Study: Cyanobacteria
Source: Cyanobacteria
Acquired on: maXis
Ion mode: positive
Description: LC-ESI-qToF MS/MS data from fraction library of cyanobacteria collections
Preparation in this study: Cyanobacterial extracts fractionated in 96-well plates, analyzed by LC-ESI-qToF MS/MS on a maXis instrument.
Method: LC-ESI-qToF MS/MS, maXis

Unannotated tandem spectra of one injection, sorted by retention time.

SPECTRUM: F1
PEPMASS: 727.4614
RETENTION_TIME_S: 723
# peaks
- (250.960,9)
- (416.259,9)
- (430.916,13)
- (588.477,17)
- (589.499,10)
- (593.378,11)
- (657.379,13)
- (662.435,10)
- (663.441,10)
- (664.455,11)
- (685.438,58)
- (686.440,29)
- (710.967,11)
- (711.230,9)
- (725.515,16)
- (725.567,11)
- (725.741,23)
- (727.462,100)
END

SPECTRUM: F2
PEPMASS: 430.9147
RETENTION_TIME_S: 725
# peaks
- (90.976,7)
- (141.126,7)
- (158.965,13)
- (177.117,5)
- (196.984,6)
- (205.090,6)
- (226.951,100)
- (294.940,6)
- (364.006,6)
- (364.926,7)
- (386.324,6)
- (404.208,5)
- (412.432,5)
- (413.245,5)
- (429.159,11)
- (429.282,10)
- (429.319,31)
- (429.380,9)
END

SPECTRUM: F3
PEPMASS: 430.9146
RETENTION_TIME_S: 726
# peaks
- (158.963,14)
- (195.130,5)
- (217.098,5)
- (226.950,100)
- (227.954,10)
- (228.947,6)
- (311.285,6)
- (312.297,5)
- (320.867,5)
- (338.331,7)
- (385.244,8)
- (391.098,5)
- (397.247,9)
- (415.248,5)
- (428.277,5)
- (429.185,6)
- (429.269,6)
- (429.316,29)
END

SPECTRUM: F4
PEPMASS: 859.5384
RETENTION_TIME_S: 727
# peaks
- (130.155,9)
- (161.114,9)
- (165.114,9)
- (186.120,10)
- (233.237,10)
- (362.932,15)
- (365.149,11)
- (423.273,10)
- (503.255,20)
- (522.601,9)
- (579.348,9)
- (618.414,10)
- (794.499,9)
- (827.770,9)
- (833.214,11)
- (856.704,10)
- (856.753,17)
- (859.537,100)
END

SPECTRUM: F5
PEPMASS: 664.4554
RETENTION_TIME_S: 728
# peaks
- (139.051,6)
- (284.287,5)
- (367.885,6)
- (392.931,6)
- (396.215,12)
- (397.216,9)
- (438.227,11)
- (439.236,6)
- (459.795,6)
- (498.903,6)
- (539.844,5)
- (600.501,6)
- (600.559,5)
- (602.585,6)
- (621.410,7)
- (661.485,7)
- (662.440,17)
- (664.453,100)
END

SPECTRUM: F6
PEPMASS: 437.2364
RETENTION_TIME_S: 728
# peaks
- (144.102,7)
- (149.029,5)
- (184.891,5)
- (236.981,6)
- (252.874,5)
- (269.308,7)
- (320.874,5)
- (376.277,5)
- (380.388,5)
- (392.130,6)
- (397.181,5)
- (434.299,9)
- (435.230,5)
- (435.273,5)
- (437.235,100)
END

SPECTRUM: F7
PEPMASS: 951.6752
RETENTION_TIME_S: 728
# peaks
- (158.968,11)
- (223.130,10)
- (226.951,28)
- (265.959,13)
- (270.977,10)
- (285.086,11)
- (430.914,13)
- (522.602,47)
- (523.597,16)
- (642.954,10)
- (664.421,10)
- (793.041,10)
- (925.953,11)
- (926.957,15)
- (930.275,11)
- (948.583,17)
- (949.628,12)
- (951.672,100)
END

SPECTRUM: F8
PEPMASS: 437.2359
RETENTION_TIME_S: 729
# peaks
- (138.919,6)
- (149.024,4)
- (221.928,6)
- (251.203,4)
- (304.855,5)
- (315.136,4)
- (320.854,5)
- (333.208,4)
- (337.140,4)
- (388.847,5)
- (402.756,5)
- (434.252,5)
- (434.291,5)
- (435.177,4)
- (435.213,7)
- (435.289,4)
- (437.235,100)
END

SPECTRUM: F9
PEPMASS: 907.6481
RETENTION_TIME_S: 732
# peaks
- (158.962,14)
- (226.950,44)
- (228.955,11)
- (283.269,14)
- (430.904,15)
- (494.568,22)
- (522.595,11)
- (566.881,17)
- (634.878,27)
- (637.406,12)
- (702.853,18)
- (770.854,12)
- (838.829,12)
- (904.573,17)
- (905.451,12)
- (905.571,15)
- (905.650,13)
- (907.646,100)
END

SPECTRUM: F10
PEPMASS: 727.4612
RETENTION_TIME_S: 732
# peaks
- (158.963,8)
- (362.922,7)
- (409.251,8)
- (585.364,7)
- (659.545,8)
- (662.438,17)
- (664.454,20)
- (685.430,41)
- (686.424,25)
- (687.429,11)
- (693.202,8)
- (711.721,7)
- (724.972,7)
- (725.214,7)
- (725.472,16)
- (725.540,7)
- (725.719,24)
- (727.454,100)
END

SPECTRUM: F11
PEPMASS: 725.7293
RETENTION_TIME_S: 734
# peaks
- (66.019,22)
- (362.934,23)
- (593.378,29)
- (662.439,41)
- (663.448,30)
- (685.428,100)
- (686.427,62)
- (689.218,42)
- (689.946,25)
- (701.142,22)
- (710.978,22)
- (711.467,34)
- (721.685,22)
- (722.502,57)
- (722.954,23)
- (723.442,32)
- (723.490,25)
- (725.726,58)
END

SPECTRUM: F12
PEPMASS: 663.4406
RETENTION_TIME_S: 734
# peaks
- (226.947,43)
- (256.959,19)
- (257.100,18)
- (320.263,18)
- (339.250,19)
- (354.896,19)
- (362.921,23)
- (426.952,25)
- (438.210,19)
- (451.966,17)
- (495.260,20)
- (495.303,19)
- (498.902,20)
- (525.173,17)
- (620.440,24)
- (656.415,17)
- (659.524,21)
- (663.432,100)
END

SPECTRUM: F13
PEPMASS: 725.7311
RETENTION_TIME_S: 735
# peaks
- (337.219,13)
- (643.529,14)
- (657.361,13)
- (685.429,54)
- (686.440,24)
- (688.962,19)
- (689.200,19)
- (689.447,34)
- (710.590,32)
- (711.218,15)
- (711.580,15)
- (721.762,14)
- (722.428,14)
- (722.520,16)
- (722.624,16)
- (723.462,18)
- (723.509,21)
- (725.730,100)
END

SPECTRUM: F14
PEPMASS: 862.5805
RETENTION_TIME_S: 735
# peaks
- (161.121,27)
- (275.216,24)
- (284.273,28)
- (355.201,24)
- (362.926,24)
- (607.426,22)
- (689.954,24)
- (702.863,32)
- (725.510,41)
- (726.496,25)
- (730.427,26)
- (781.515,29)
- (854.581,22)
- (859.530,100)
- (859.684,32)
- (860.536,58)
- (860.678,56)
- (862.582,48)
END

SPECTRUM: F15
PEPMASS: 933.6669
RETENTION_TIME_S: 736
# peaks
- (226.950,9)
- (227.954,5)
- (231.133,5)
- (256.971,6)
- (271.092,5)
- (277.215,5)
- (284.268,5)
- (357.366,5)
- (608.856,5)
- (637.417,5)
- (664.466,7)
- (725.523,5)
- (726.515,5)
- (731.539,5)
- (842.779,5)
- (911.294,6)
- (911.969,5)
- (933.666,100)
END

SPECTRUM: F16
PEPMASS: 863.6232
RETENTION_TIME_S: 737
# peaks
- (108.078,6)
- (226.949,7)
- (448.810,7)
- (522.612,7)
- (551.337,6)
- (607.374,9)
- (609.269,7)
- (662.455,7)
- (664.478,7)
- (725.517,13)
- (843.582,8)
- (856.796,7)
- (859.536,13)
- (860.541,27)
- (860.654,8)
- (861.530,11)
- (862.076,7)
- (863.625,100)
END

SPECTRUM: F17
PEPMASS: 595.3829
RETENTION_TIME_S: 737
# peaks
- (144.054,9)
- (282.308,13)
- (311.286,10)
- (325.067,11)
- (362.925,22)
- (379.187,14)
- (492.556,17)
- (493.549,12)
- (494.554,10)
- (523.268,9)
- (525.295,20)
- (552.600,9)
- (592.492,20)
- (593.334,9)
- (593.383,28)
- (593.449,13)
- (593.498,30)
- (595.383,100)
END

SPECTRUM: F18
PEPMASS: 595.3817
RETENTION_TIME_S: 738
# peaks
- (158.960,5)
- (173.080,11)
- (184.886,6)
- (185.120,6)
- (200.102,5)
- (226.949,9)
- (230.124,6)
- (362.919,6)
- (451.495,5)
- (492.552,9)
- (525.289,19)
- (535.682,6)
- (592.388,8)
- (592.502,18)
- (593.381,8)
- (593.462,6)
- (593.507,7)
- (595.381,100)
END

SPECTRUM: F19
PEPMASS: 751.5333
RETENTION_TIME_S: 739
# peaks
- (219.159,5)
- (310.920,4)
- (469.278,8)
- (495.290,7)
- (497.306,5)
- (524.318,4)
- (683.448,7)
- (709.381,8)
- (710.377,16)
- (711.375,7)
- (712.384,7)
- (725.727,5)
- (736.492,9)
- (737.233,7)
- (747.476,5)
- (747.849,13)
- (748.571,4)
- (751.532,100)
END

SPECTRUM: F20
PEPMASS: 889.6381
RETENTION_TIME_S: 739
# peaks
- (195.069,7)
- (217.110,6)
- (226.948,12)
- (319.097,6)
- (467.538,8)
- (523.602,6)
- (575.263,12)
- (621.414,10)
- (725.205,6)
- (751.532,14)
- (752.533,8)
- (814.556,6)
- (818.719,6)
- (862.585,6)
- (862.945,6)
- (885.691,8)
- (887.930,6)
- (889.637,100)
END

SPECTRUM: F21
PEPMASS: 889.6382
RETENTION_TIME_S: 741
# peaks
- (226.950,6)
- (300.146,4)
- (430.913,5)
- (466.520,5)
- (494.563,4)
- (496.324,4)
- (505.312,4)
- (519.367,5)
- (609.257,5)
- (621.424,8)
- (622.416,5)
- (751.528,16)
- (752.533,7)
- (886.318,5)
- (886.704,5)
- (886.752,5)
- (887.560,9)
- (889.637,100)
END

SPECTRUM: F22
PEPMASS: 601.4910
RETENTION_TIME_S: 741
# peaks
- (161.012,9)
- (173.074,10)
- (185.114,9)
- (190.128,10)
- (226.949,30)
- (233.109,9)
- (345.250,32)
- (359.267,9)
- (373.278,37)
- (374.294,12)
- (433.103,9)
- (437.246,8)
- (561.388,15)
- (582.557,10)
- (598.382,9)
- (598.922,11)
- (599.308,12)
- (601.490,100)
END

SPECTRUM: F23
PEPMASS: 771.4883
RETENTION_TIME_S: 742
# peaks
- (108.082,10)
- (130.003,7)
- (158.962,23)
- (226.950,64)
- (287.180,8)
- (331.191,7)
- (362.929,13)
- (416.763,8)
- (430.913,8)
- (452.094,8)
- (498.899,24)
- (566.892,8)
- (632.423,8)
- (634.882,9)
- (751.497,7)
- (751.755,12)
- (769.507,11)
- (771.487,100)
END

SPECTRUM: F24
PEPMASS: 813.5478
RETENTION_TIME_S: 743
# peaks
- (135.129,27)
- (201.173,32)
- (226.954,36)
- (265.964,39)
- (292.932,32)
- (362.928,36)
- (474.957,27)
- (569.365,30)
- (607.408,30)
- (680.477,28)
- (798.520,29)
- (798.794,38)
- (799.780,29)
- (808.823,30)
- (810.547,30)
- (810.659,40)
- (811.462,100)
- (811.534,31)
END

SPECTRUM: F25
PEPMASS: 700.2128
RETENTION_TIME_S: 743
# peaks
- (123.099,11)
- (158.963,28)
- (189.174,12)
- (226.949,100)
- (294.935,18)
- (362.925,18)
- (388.262,12)
- (430.914,41)
- (498.897,20)
- (519.321,12)
- (566.891,16)
- (633.441,14)
- (681.937,12)
- (697.559,12)
- (697.637,14)
- (697.684,13)
- (698.432,11)
- (698.540,11)
END

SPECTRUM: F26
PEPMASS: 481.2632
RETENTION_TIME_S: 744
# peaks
- (149.022,3)
- (158.966,4)
- (188.105,3)
- (209.040,6)
- (259.116,3)
- (265.966,3)
- (267.200,3)
- (279.209,3)
- (345.024,2)
- (345.212,3)
- (412.124,3)
- (430.924,3)
- (441.301,7)
- (442.299,8)
- (446.792,3)
- (452.482,3)
- (479.382,3)
- (481.265,100)
END

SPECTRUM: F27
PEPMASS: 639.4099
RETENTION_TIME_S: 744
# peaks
- (168.955,7)
- (226.951,11)
- (227.240,7)
- (230.933,7)
- (246.109,7)
- (270.974,7)
- (283.315,7)
- (369.085,7)
- (419.258,7)
- (553.343,7)
- (554.289,7)
- (569.307,14)
- (570.313,12)
- (623.451,9)
- (636.366,8)
- (636.546,8)
- (637.412,19)
- (639.406,100)
END

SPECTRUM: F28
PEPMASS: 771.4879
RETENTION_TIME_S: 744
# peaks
- (158.964,19)
- (226.952,33)
- (227.946,8)
- (362.927,14)
- (430.914,19)
- (431.919,13)
- (498.896,13)
- (566.882,12)
- (634.870,9)
- (746.835,9)
- (751.493,9)
- (751.746,14)
- (752.016,9)
- (768.580,11)
- (769.451,14)
- (769.520,10)
- (769.609,8)
- (771.489,100)
END

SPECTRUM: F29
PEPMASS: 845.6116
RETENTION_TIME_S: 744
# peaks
- (173.077,5)
- (265.962,7)
- (447.267,5)
- (469.940,5)
- (494.562,5)
- (518.384,5)
- (588.520,5)
- (649.412,5)
- (651.420,5)
- (753.851,5)
- (766.257,6)
- (769.500,6)
- (828.905,6)
- (841.483,6)
- (841.682,10)
- (842.676,7)
- (843.507,6)
- (845.612,100)
END

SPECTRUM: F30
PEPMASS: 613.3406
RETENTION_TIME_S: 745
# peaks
- (108.079,10)
- (203.134,11)
- (282.274,10)
- (309.319,10)
- (481.255,16)
- (514.517,12)
- (547.404,11)
- (561.373,11)
- (571.433,14)
- (573.414,10)
- (573.576,11)
- (589.423,11)
- (600.545,10)
- (609.673,16)
- (611.356,20)
- (611.395,18)
- (611.451,11)
- (613.338,100)
END

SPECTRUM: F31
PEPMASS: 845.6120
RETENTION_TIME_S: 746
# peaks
- (226.948,15)
- (242.929,8)
- (347.257,7)
- (362.930,9)
- (401.942,11)
- (447.220,8)
- (506.330,7)
- (566.879,10)
- (640.898,7)
- (777.549,13)
- (778.558,11)
- (779.866,8)
- (803.878,7)
- (839.551,7)
- (842.689,10)
- (843.516,18)
- (843.720,7)
- (845.611,100)
END

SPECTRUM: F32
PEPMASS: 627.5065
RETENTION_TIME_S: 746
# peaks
- (197.135,9)
- (255.159,10)
- (259.254,10)
- (373.281,35)
- (374.282,39)
- (479.406,10)
- (520.587,21)
- (537.287,10)
- (540.859,8)
- (561.390,22)
- (607.443,11)
- (620.923,9)
- (624.377,18)
- (624.624,11)
- (624.662,19)
- (625.284,10)
- (625.385,17)
- (627.506,100)
END

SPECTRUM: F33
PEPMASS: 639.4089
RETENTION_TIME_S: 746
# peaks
- (214.083,7)
- (226.952,8)
- (243.935,6)
- (262.256,6)
- (344.259,7)
- (367.081,7)
- (457.448,6)
- (461.257,7)
- (492.555,6)
- (532.348,6)
- (539.508,7)
- (551.678,8)
- (569.321,10)
- (570.312,10)
- (571.339,6)
- (636.435,9)
- (637.417,12)
- (639.407,100)
END

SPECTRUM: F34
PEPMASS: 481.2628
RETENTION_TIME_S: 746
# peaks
- (138.908,4)
- (157.092,4)
- (184.104,4)
- (221.970,4)
- (226.251,4)
- (226.948,4)
- (247.210,4)
- (254.289,4)
- (259.286,4)
- (265.972,4)
- (280.992,4)
- (315.005,4)
- (343.702,4)
- (413.342,4)
- (441.303,6)
- (442.311,6)
- (478.519,5)
- (481.263,100)
END

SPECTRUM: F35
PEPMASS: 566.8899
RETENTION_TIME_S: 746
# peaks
- (129.983,14)
- (158.965,28)
- (226.952,83)
- (228.969,18)
- (272.276,16)
- (283.279,17)
- (294.939,19)
- (303.113,14)
- (310.195,17)
- (316.147,16)
- (362.924,100)
- (364.903,17)
- (430.918,91)
- (495.878,14)
- (510.554,14)
- (522.557,22)
- (524.516,16)
- (563.866,14)
END

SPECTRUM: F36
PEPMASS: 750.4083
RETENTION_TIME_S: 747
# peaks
- (158.963,1)
- (614.513,1)
- (632.441,1)
- (653.314,3)
- (655.312,1)
- (693.350,3)
- (694.347,3)
- (695.347,2)
- (696.342,2)
- (709.381,100)
- (710.384,37)
- (711.381,60)
- (712.384,24)
- (713.387,4)
- (746.833,1)
- (746.848,1)
- (747.849,1)
- (750.405,3)
END

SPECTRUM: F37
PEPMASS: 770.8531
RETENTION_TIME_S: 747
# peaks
- (158.963,27)
- (226.950,100)
- (227.958,26)
- (237.129,15)
- (362.929,38)
- (430.915,50)
- (494.579,20)
- (498.902,58)
- (566.879,24)
- (625.403,17)
- (637.420,19)
- (663.407,21)
- (701.398,16)
- (740.009,17)
- (751.237,14)
- (751.493,30)
- (767.543,21)
- (767.596,19)
END

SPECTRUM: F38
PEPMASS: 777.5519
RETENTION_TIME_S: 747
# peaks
- (123.117,12)
- (232.223,14)
- (381.259,11)
- (497.307,22)
- (498.306,14)
- (521.300,22)
- (522.307,15)
- (605.374,14)
- (644.422,13)
- (691.576,13)
- (707.203,12)
- (752.268,13)
- (763.016,13)
- (773.504,22)
- (774.880,14)
- (775.567,38)
- (775.879,24)
- (777.552,100)
END

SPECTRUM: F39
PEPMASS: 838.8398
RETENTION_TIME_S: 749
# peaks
- (226.951,100)
- (227.036,12)
- (227.958,12)
- (362.926,63)
- (380.308,11)
- (401.931,12)
- (430.912,30)
- (431.921,14)
- (566.891,20)
- (702.865,31)
- (770.854,16)
- (772.487,14)
- (773.536,13)
- (813.200,12)
- (813.544,17)
- (836.527,13)
- (836.757,12)
- (838.830,22)
END

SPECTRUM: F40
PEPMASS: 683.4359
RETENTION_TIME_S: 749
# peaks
- (129.990,7)
- (226.947,23)
- (243.124,7)
- (297.268,7)
- (369.908,7)
- (420.249,8)
- (495.262,8)
- (613.341,16)
- (614.504,12)
- (619.399,9)
- (633.888,8)
- (655.949,7)
- (666.009,8)
- (679.939,7)
- (681.295,8)
- (681.403,8)
- (681.720,7)
- (683.436,100)
END

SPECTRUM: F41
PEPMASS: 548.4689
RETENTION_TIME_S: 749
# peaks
- (139.070,26)
- (142.941,20)
- (226.951,29)
- (227.970,23)
- (242.923,20)
- (243.214,19)
- (257.165,26)
- (311.201,20)
- (347.116,22)
- (413.269,23)
- (449.357,20)
- (465.240,24)
- (481.261,100)
- (483.261,20)
- (509.361,22)
- (545.277,21)
- (545.347,23)
- (546.327,26)
END

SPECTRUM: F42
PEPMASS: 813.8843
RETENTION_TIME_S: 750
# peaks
- (57.910,28)
- (226.949,60)
- (227.954,41)
- (270.981,44)
- (291.195,30)
- (353.273,29)
- (431.921,42)
- (467.532,31)
- (500.356,26)
- (566.878,34)
- (607.413,46)
- (613.354,28)
- (676.610,26)
- (746.065,27)
- (794.951,30)
- (799.282,26)
- (811.464,31)
- (813.889,100)
END

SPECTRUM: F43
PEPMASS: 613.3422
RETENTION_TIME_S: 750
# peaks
- (90.972,8)
- (106.957,7)
- (122.096,8)
- (177.118,10)
- (237.225,7)
- (270.980,13)
- (366.407,7)
- (406.946,9)
- (414.395,7)
- (529.835,10)
- (530.257,7)
- (592.439,7)
- (599.459,9)
- (610.451,8)
- (610.655,9)
- (611.367,9)
- (611.492,8)
- (613.343,100)
END

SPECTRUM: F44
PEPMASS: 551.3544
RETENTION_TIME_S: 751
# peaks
- (226.953,12)
- (254.266,10)
- (265.964,10)
- (266.251,9)
- (405.165,10)
- (414.270,9)
- (444.440,9)
- (465.233,9)
- (481.263,38)
- (482.258,10)
- (492.555,9)
- (498.239,9)
- (507.249,9)
- (539.264,11)
- (549.050,10)
- (549.269,9)
- (549.529,9)
- (551.355,100)
END
